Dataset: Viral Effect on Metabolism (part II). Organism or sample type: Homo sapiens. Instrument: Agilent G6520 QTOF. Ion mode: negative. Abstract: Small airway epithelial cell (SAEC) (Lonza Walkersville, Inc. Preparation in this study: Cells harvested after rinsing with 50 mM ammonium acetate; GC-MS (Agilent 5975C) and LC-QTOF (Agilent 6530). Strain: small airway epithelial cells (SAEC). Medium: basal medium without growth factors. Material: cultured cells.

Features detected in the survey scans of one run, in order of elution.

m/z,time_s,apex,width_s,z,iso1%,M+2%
198.962,721,7.5e2,16,-,-,-
514.296,722,1.5e3,83,-,-,-
529.283,722,1.1e3,79,-,-,-
261.126,722,1.0e3,106,-,-,-
394.973,722,8.2e2,63,-,-,-
82.975,722,8.0e2,56,-,-,-
262.075,723,1.1e3,66,-,-,-
388.137,723,8.3e2,14,-,-,-
647.364,723,7.9e2,45,-,-,-
469.260,723,7.8e2,27,-,-,-
280.984,724,1.6e3,97,-,-,-
294.902,724,1.1e3,21,-,-,-
156.983,724,8.5e2,10,-,-,-
114.926,724,7.9e2,143,-,-,-
1041.040,725,1.7e3,7,-,-,-
1034.989,725,1.6e3,29,-,-,-
957.970,725,1.4e3,6,-,-,-
472.253,725,1.3e3,28,-,-,-
1177.239,725,1.3e3,17,-,-,-
418.252,725,1.1e3,29,-,-,-
253.072,725,1.1e3,7,-,-,-
286.102,725,9.0e2,43,-,-,-
325.187,725,8.7e2,94,-,-,-
311.171,725,8.1e2,27,-,-,-
663.351,726,1.2e3,40,-,-,-
248.052,726,1.0e3,14,-,-,-
474.273,726,9.3e2,20,-,-,-
263.101,726,8.0e2,17,-,-,-
347.209,726,7.7e2,6,-,-,-
327.016,727,1.1e3,57,-,-,-
365.240,727,9.6e2,7,-,-,-
201.026,727,9.5e2,19,-,-,-
234.049,727,8.2e2,52,-,-,-
271.007,727,8.1e2,10,-,-,-
462.287,727,7.9e2,11,-,-,-
592.329,727,7.6e2,25,-,-,-
269.043,728,1.1e3,22,-,-,-
277.047,728,7.9e2,16,-,-,-
380.974,729,1.2e3,67,-,-,-
661.368,729,8.5e2,83,-,-,-
194.983,729,8.1e2,44,-,-,-
276.053,729,7.8e2,17,-,-,-
404.235,730,1.1e3,10,-,-,-
480.967,730,7.8e2,28,-,-,-
156.951,731,1.3e3,32,-,-,-
344.986,731,7.7e2,25,-,-,-
281.250,733,1.0e3,20,-,-,-
261.055,733,1.0e3,4,-,-,-
417.265,733,9.9e2,10,-,-,-
289.079,733,7.8e2,11,-,-,-
476.326,734,1.2e3,36,-,-,-
517.282,734,1.1e3,35,-,-,-
538.325,734,8.4e2,13,-,-,-
116.999,734,8.1e2,9,-,-,-
271.017,734,8.0e2,12,-,-,-
444.245,735,8.4e2,46,-,-,-
430.246,735,7.7e2,30,-,-,-
621.357,735,7.6e2,23,-,-,-
347.212,736,9.5e2,23,-,-,-
430.973,736,8.7e2,84,-,-,-
498.269,736,8.1e2,13,-,-,-
497.275,737,1.3e3,52,-,-,-
513.291,738,1.1e3,17,-,-,-
665.332,738,9.7e2,43,-,-,-
386.816,738,7.9e2,21,-,-,-
351.093,739,9.9e2,51,-,-,-
495.269,739,9.1e2,20,1,45,-
261.059,739,8.1e2,11,-,-,-
511.307,739,7.6e2,10,-,-,-
463.285,740,1.3e3,13,-,-,-
217.004,740,7.5e2,9,-,-,-
330.985,742,1.1e3,11,-,-,-
276.048,742,8.5e2,18,-,-,-
460.310,743,8.8e2,17,-,-,-
446.256,744,8.3e2,27,-,-,-
609.354,745,1.2e3,67,-,-,-
317.093,745,8.1e2,18,-,-,-
327.015,746,1.1e3,19,-,-,-
156.988,746,8.2e2,20,-,-,-
502.248,746,8.1e2,10,-,-,-
330.982,747,1.4e3,52,-,-,-
199.168,747,1.0e3,12,-,-,-
503.284,747,9.0e2,8,-,-,-
291.101,748,1.3e3,45,-,-,-
881.024,749,1.2e3,176,-,-,-
276.052,749,8.6e2,9,-,-,-
269.045,749,8.3e2,34,-,-,-
354.853,750,7.8e2,24,-,-,-
201.024,751,9.8e2,13,-,-,-
258.923,751,9.3e2,13,-,-,-
457.288,751,7.9e2,20,-,-,-
469.260,752,8.5e2,10,-,-,-
220.887,753,1.7e3,130,-,-,-
352.855,753,8.8e2,62,-,-,-
429.262,753,7.9e2,26,-,-,-
318.147,753,7.8e2,37,-,-,-
253.068,754,1.2e3,26,-,-,-
258.921,754,1.2e3,68,-,-,-
497.279,754,1.2e3,32,-,-,-
513.295,754,1.0e3,9,-,-,-
263.043,754,9.4e2,14,-,-,-
257.045,754,9.2e2,36,-,-,-
334.145,754,8.2e2,25,-,-,-
261.055,755,8.0e2,7,-,-,-
205.053,756,1.3e3,99,-,-,-
391.243,756,1.0e3,51,-,-,-
361.189,756,8.7e2,34,-,-,-
503.274,756,8.4e2,6,-,-,-
583.346,757,1.0e3,76,-,-,-
263.103,757,8.7e2,8,-,-,-
480.970,757,8.1e2,56,-,-,-
472.252,758,1.4e3,11,-,-,-
665.331,759,9.7e2,15,1,65,-
474.272,759,9.0e2,15,-,-,-
664.335,759,7.9e2,13,-,-,-
471.264,761,1.1e3,42,-,-,-
215.036,761,9.1e2,28,-,-,-
495.271,762,1.1e3,17,-,-,-
271.019,762,8.8e2,6,-,-,-
499.281,762,7.7e2,14,-,-,-
235.181,763,1.6e3,198,-,-,-
404.231,763,8.4e2,46,-,-,-
365.110,763,8.2e2,59,-,-,-
605.999,764,9.8e2,65,-,-,-
234.048,764,8.0e2,27,-,-,-
417.270,765,1.4e3,137,-,-,-
488.283,765,1.0e3,26,-,-,-
156.948,766,1.3e3,31,-,-,-
517.285,766,1.1e3,11,-,-,-
503.282,766,9.7e2,12,-,-,-
352.037,766,8.5e2,17,-,-,-
477.318,766,8.1e2,21,-,-,-
263.107,766,7.6e2,10,-,-,-
248.047,767,1.2e3,8,-,-,-
351.096,767,1.1e3,14,-,-,-
254.024,768,8.3e2,29,-,-,-
621.354,768,8.2e2,55,-,-,-
276.050,768,7.6e2,41,-,-,-
472.254,769,1.5e3,96,-,-,-
196.994,769,1.5e3,56,-,-,-
463.293,769,1.4e3,24,-,-,-
444.251,769,8.7e2,13,-,-,-
497.276,770,1.3e3,147,-,-,-
220.065,771,1.5e3,160,-,-,-
513.288,771,1.2e3,55,-,-,-
755.456,772,1.1e3,350,-,-,-
529.287,772,9.1e2,12,-,-,-
244.903,772,8.2e2,8,-,-,-
448.268,773,1.3e3,108,-,-,-
460.303,773,8.5e2,7,-,-,-
341.029,773,7.7e2,17,-,-,-
691.975,773,7.5e2,98,-,-,-
471.264,774,1.2e3,37,-,-,-
277.051,774,7.5e2,19,-,-,-
196.996,775,1.3e3,17,-,-,-
517.280,775,1.1e3,24,-,-,-
194.982,775,8.7e2,10,-,-,-
431.265,775,8.0e2,12,-,-,-
195.037,776,9.5e2,12,-,-,-
317.097,776,8.4e2,36,-,-,-
227.201,778,1.5e3,57,-,-,-
624.404,778,8.4e2,37,-,-,-
156.946,780,1.2e3,25,-,-,-
365.236,780,1.2e3,16,-,-,-
271.020,780,9.3e2,5,-,-,-
235.109,780,8.5e2,10,-,-,-
318.147,780,8.4e2,51,-,-,-
244.906,780,8.2e2,11,-,-,-
621.348,781,9.1e2,30,-,-,-
230.989,782,1.3e3,17,-,-,-
339.036,782,1.2e3,16,-,-,-
388.135,782,9.9e2,5,-,-,-
307.014,782,7.6e2,7,-,-,-
275.105,783,1.4e3,174,-,-,-
540.311,783,1.0e3,71,-,-,-
450.309,783,9.3e2,35,-,-,-
565.324,783,7.6e2,9,-,-,-
414.252,784,1.5e3,252,-,-,-
351.094,784,1.1e3,35,-,-,-
248.045,784,9.8e2,13,-,-,-
474.269,784,8.7e2,10,-,-,-
563.353,784,7.8e2,10,-,-,-
475.298,785,1.5e3,113,-,-,-
476.328,785,1.5e3,57,-,-,-
304.168,785,1.1e3,26,-,-,-
365.238,786,1.1e3,12,-,-,-
215.037,786,7.6e2,8,-,-,-
462.283,787,9.7e2,11,-,-,-
444.251,787,9.4e2,6,-,-,-
380.977,787,9.1e2,8,-,-,-
584.014,788,8.9e2,12,-,-,-
501.273,788,8.5e2,28,-,-,-
418.254,789,1.1e3,13,-,-,-
430.248,789,8.8e2,9,-,-,-
263.102,789,7.7e2,8,-,-,-
722.040,790,1.7e3,15,1,36,-
724.072,790,1.3e3,14,1,40,-
444.244,790,9.0e2,9,-,-,-
515.293,791,1.4e3,28,-,-,-
662.356,791,1.3e3,17,-,-,-
605.993,791,8.5e2,11,-,-,-
334.147,791,8.2e2,12,-,-,-
235.112,791,7.7e2,9,-,-,-
463.290,792,1.4e3,41,-,-,-
663.349,792,1.4e3,84,1,58,-
327.015,792,1.0e3,28,-,-,-
445.277,792,9.3e2,10,-,-,-
490.290,792,8.9e2,24,-,-,-
665.336,792,8.0e2,50,-,-,-
408.010,792,8.0e2,13,-,-,-
688.390,792,7.7e2,37,-,-,-
635.359,793,1.1e3,113,-,-,-
263.044,794,9.0e2,9,-,-,-
199.171,794,8.5e2,9,-,-,-
490.298,794,8.5e2,14,-,-,-
261.057,794,8.3e2,23,-,-,-
429.264,794,8.0e2,31,-,-,-
592.331,795,1.0e3,80,-,-,-
192.070,796,1.1e3,70,-,-,-
460.309,796,1.0e3,16,-,-,-
195.036,796,8.5e2,15,-,-,-
488.281,797,1.5e3,43,-,-,-
540.307,797,1.2e3,12,-,-,-
462.275,797,8.4e2,21,-,-,-
271.021,797,7.5e2,8,-,-,-
516.291,798,8.5e2,4,-,-,-
271.080,798,8.3e2,28,-,-,-
258.920,799,1.6e3,19,-,-,-
513.285,799,1.0e3,4,-,-,-
450.304,799,1.0e3,16,-,-,-
471.257,799,9.4e2,5,-,-,-
489.288,800,1.7e3,11,-,-,-
448.269,800,1.3e3,17,-,-,-
330.984,800,1.3e3,54,-,-,-
199.168,800,8.6e2,9,-,-,-
475.299,801,1.6e3,29,-,-,-
327.018,801,1.1e3,6,-,-,-
502.249,801,7.7e2,22,-,-,-
380.976,802,9.6e2,47,-,-,-
263.104,803,7.9e2,13,-,-,-
609.352,804,1.4e3,140,-,-,-
471.268,804,1.1e3,16,-,-,-
327.013,804,9.7e2,25,-,-,-
215.036,805,8.8e2,56,-,-,-
262.075,806,1.1e3,103,-,-,-
253.071,806,9.8e2,8,-,-,-
248.047,806,9.0e2,14,-,-,-
495.269,806,8.7e2,18,-,-,-
116.072,806,8.6e2,34,-,-,-
291.101,807,1.4e3,63,-,-,-
503.278,807,1.2e3,31,-,-,-
529.289,807,9.2e2,8,-,-,-
156.950,807,8.2e2,7,-,-,-
174.956,808,1.7e3,107,-,-,-
209.068,808,1.5e3,128,-,-,-
230.990,808,1.5e3,15,-,-,-
337.234,808,1.2e3,33,-,-,-
446.252,808,8.6e2,12,-,-,-
430.248,808,8.2e2,19,-,-,-
517.282,809,9.9e2,16,-,-,-
706.996,809,8.9e2,38,-,-,-
261.127,810,1.2e3,84,-,-,-
474.278,810,1.0e3,7,-,-,-
281.250,810,8.7e2,18,-,-,-
176.981,810,8.6e2,24,-,-,-
513.286,811,1.1e3,7,-,-,-
637.351,811,7.6e2,11,-,-,-
513.291,812,1.2e3,17,-,-,-
199.170,812,1.0e3,40,-,-,-
388.133,812,9.9e2,31,-,-,-
495.268,812,9.6e2,15,-,-,-
341.032,812,8.5e2,19,-,-,-
419.255,814,8.1e2,12,-,-,-
621.351,814,7.8e2,68,-,-,-
352.036,814,7.8e2,41,-,-,-
563.352,814,7.8e2,16,-,-,-
351.097,815,8.8e2,17,-,-,-
130.996,816,8.8e2,17,-,-,-
565.321,817,9.0e2,31,-,-,-
178.983,817,7.9e2,32,-,-,-
180.992,818,1.2e3,33,-,-,-
406.246,818,8.3e2,72,-,-,-
448.272,819,1.1e3,9,-,-,-
430.244,819,9.5e2,17,-,-,-
365.233,820,1.7e3,32,-,-,-
489.288,820,1.5e3,6,-,-,-
334.139,820,8.6e2,10,-,-,-
511.260,820,8.2e2,7,-,-,-
477.319,820,7.6e2,34,-,-,-
515.294,821,1.4e3,56,-,-,-
241.217,821,1.3e3,88,-,-,-
503.281,821,9.7e2,7,-,-,-
220.887,822,1.7e3,63,-,-,-
347.211,822,1.3e3,79,-,-,-
351.093,822,9.7e2,7,-,-,-
463.287,823,1.5e3,27,-,-,-
304.170,823,1.5e3,74,-,-,-
517.287,823,8.5e2,7,-,-,-
432.264,824,1.7e3,162,-,-,-
591.334,824,1.4e3,245,-,-,-
130.993,824,1.4e3,32,-,-,-
198.952,824,8.1e2,7,-,-,-
445.279,825,9.2e2,7,-,-,-
501.263,825,8.3e2,11,-,-,-
755.461,827,9.9e2,26,-,-,-
450.312,828,1.4e3,33,-,-,-
280.982,828,1.3e3,50,-,-,-
263.102,828,1.1e3,9,-,-,-
592.327,828,1.0e3,86,-,-,-
263.036,828,9.2e2,10,-,-,-
420.253,828,7.6e2,7,-,-,-
156.947,829,1.5e3,54,-,-,-
462.284,829,1.2e3,24,-,-,-
625.394,829,8.4e2,30,-,-,-
490.291,829,8.3e2,25,-,-,-
565.314,830,7.9e2,10,-,-,-
503.274,830,7.8e2,13,-,-,-
635.361,831,1.0e3,114,-,-,-
431.275,831,9.2e2,8,-,-,-
271.018,831,8.2e2,8,-,-,-
1034.980,831,8.0e2,14,-,-,-
502.348,832,7.9e2,26,-,-,-
265.149,832,7.6e2,19,-,-,-
418.251,833,1.3e3,92,-,-,-
605.997,833,9.7e2,51,-,-,-
501.263,833,8.1e2,15,-,-,-
347.211,834,1.3e3,75,-,-,-
271.024,834,1.2e3,11,-,-,-
780.027,835,9.8e2,65,-,-,-
499.284,835,8.1e2,6,-,-,-
513.290,836,1.2e3,15,-,-,-
583.339,836,1.1e3,9,-,-,-
460.297,836,8.9e2,8,-,-,-
475.298,837,1.4e3,73,-,-,-
263.107,837,1.1e3,9,-,-,-
423.275,837,8.1e2,71,-,-,-
472.249,838,1.1e3,7,-,-,-
186.975,838,7.9e2,28,-,-,-
227.202,839,1.5e3,17,-,-,-
188.941,839,1.2e3,10,-,-,-
529.280,839,9.6e2,17,-,-,-
444.242,839,8.6e2,7,-,-,-
495.273,839,8.1e2,30,-,-,-
347.208,840,1.2e3,10,-,-,-
205.053,841,1.2e3,61,-,-,-
130.993,841,9.8e2,75,-,-,-
517.287,841,8.9e2,15,-,-,-
372.113,841,8.4e2,41,-,-,-
119.136,841,8.1e2,185,-,-,-
291.100,842,1.3e3,10,-,-,-
351.095,842,1.1e3,21,-,-,-
341.030,842,8.1e2,16,-,-,-
392.242,842,7.8e2,85,-,-,-
600.377,842,7.6e2,28,-,-,-
488.281,843,1.3e3,30,-,-,-
417.271,843,1.1e3,7,-,-,-
637.346,843,7.7e2,20,-,-,-
445.281,844,1.1e3,21,-,-,-
430.247,844,7.6e2,14,-,-,-
583.347,846,1.3e3,104,-,-,-
516.298,846,8.8e2,17,-,-,-
881.025,847,1.3e3,217,-,-,-
263.039,847,1.1e3,15,-,-,-
195.032,848,1.0e3,8,-,-,-
463.287,849,1.7e3,73,-,-,-
391.252,849,1.3e3,7,-,-,-
663.352,849,1.0e3,61,-,-,-
409.281,849,8.2e2,8,-,-,-
188.939,850,1.2e3,56,-,-,-
540.312,850,1.1e3,31,-,-,-
388.133,850,1.0e3,73,-,-,-
330.982,850,1.0e3,5,-,-,-
365.234,851,1.1e3,9,-,-,-
423.274,851,8.6e2,12,-,-,-
419.256,851,8.5e2,12,-,-,-
474.272,852,1.0e3,11,-,-,-
276.048,852,9.1e2,21,-,-,-
406.249,853,8.7e2,110,-,-,-
625.398,853,8.3e2,21,-,-,-
132.996,854,1.4e3,107,-,-,-
291.100,854,1.4e3,36,-,-,-
608.384,854,1.2e3,452,-,-,-
116.072,854,8.3e2,20,-,-,-
227.203,855,1.4e3,8,-,-,-
565.318,855,1.0e3,29,-,-,-
431.275,855,9.3e2,13,-,-,-
129.092,856,9.5e2,22,-,-,-
265.148,856,8.4e2,47,-,-,-
364.237,857,1.2e3,76,-,-,-
603.350,857,7.7e2,13,-,-,-
450.305,858,1.2e3,11,-,-,-
488.276,858,1.1e3,5,-,-,-
261.058,858,9.7e2,15,-,-,-
706.994,859,8.7e2,95,-,-,-
477.327,859,8.5e2,33,-,-,-
230.990,860,1.3e3,30,-,-,-
261.127,860,1.1e3,82,-,-,-
262.074,860,1.0e3,29,-,-,-
351.094,860,9.6e2,43,-,-,-
132.997,861,1.4e3,64,-,-,-
